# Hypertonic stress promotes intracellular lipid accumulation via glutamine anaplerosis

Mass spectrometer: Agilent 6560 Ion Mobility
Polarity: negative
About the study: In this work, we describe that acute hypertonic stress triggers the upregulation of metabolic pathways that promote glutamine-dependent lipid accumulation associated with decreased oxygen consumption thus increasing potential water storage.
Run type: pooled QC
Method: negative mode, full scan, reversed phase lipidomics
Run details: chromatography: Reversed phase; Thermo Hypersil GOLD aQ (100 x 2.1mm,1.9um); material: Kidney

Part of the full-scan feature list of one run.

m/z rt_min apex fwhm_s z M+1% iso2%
233.0036 10.78 8.0e3 32 - - -
353.0079 10.80 1.2e4 196 - - -
224.9984 10.80 1.2e4 350 - - -
499.0189 10.80 1.1e4 326 - - -
377.0096 10.80 1.1e4 165 - - -
755.0419 10.80 9.8e3 330 - - -
369.0339 10.80 8.9e3 4 - - -
319.0027 10.82 1.7e4 324 - - -
242.9911 10.82 1.3e4 16 - - -
361.0089 10.82 1.2e4 175 - - -
349.0073 10.82 1.2e4 227 - - -
595.0270 10.82 1.2e4 319 - - -
274.9980 10.82 1.2e4 63 - - -
551.0253 10.82 1.2e4 324 - - -
323.0097 10.83 1.8e4 202 - - -
286.9987 10.83 1.6e4 26 - - -
357.0044 10.83 1.5e4 299 - - -
333.0096 10.83 1.3e4 94 - - -
569.0255 10.83 1.2e4 191 - - -
244.9974 10.83 1.2e4 34 - - -
581.0253 10.83 1.2e4 319 - - -
439.0137 10.83 1.1e4 346 - - -
883.5242 10.83 9.2e3 12 - - -
373.0101 10.85 1.8e4 278 - - -
194.9895 10.85 1.5e4 212 - - -
465.0178 10.85 1.4e4 330 - - -
389.0093 10.85 1.1e4 294 - - -
475.0190 10.85 1.1e4 303 - - -
303.0033 10.85 1.1e4 83 - - -
239.0590 10.87 1.4e4 7 - - -
435.0135 10.87 1.3e4 195 - - -
449.0156 10.87 1.2e4 324 - - -
267.0063 10.87 1.0e4 7 - - -
228.9910 10.87 9.5e3 300 - - -
266.9880 10.87 9.3e3 7 - - -
260.9995 10.87 8.6e3 25 - - -
207.0053 10.87 8.0e3 17 - - -
538.4917 10.87 7.9e3 12 - - -
205.0064 10.87 7.8e3 16 - - -
898.5594 10.88 1.6e4 8 1 68 -
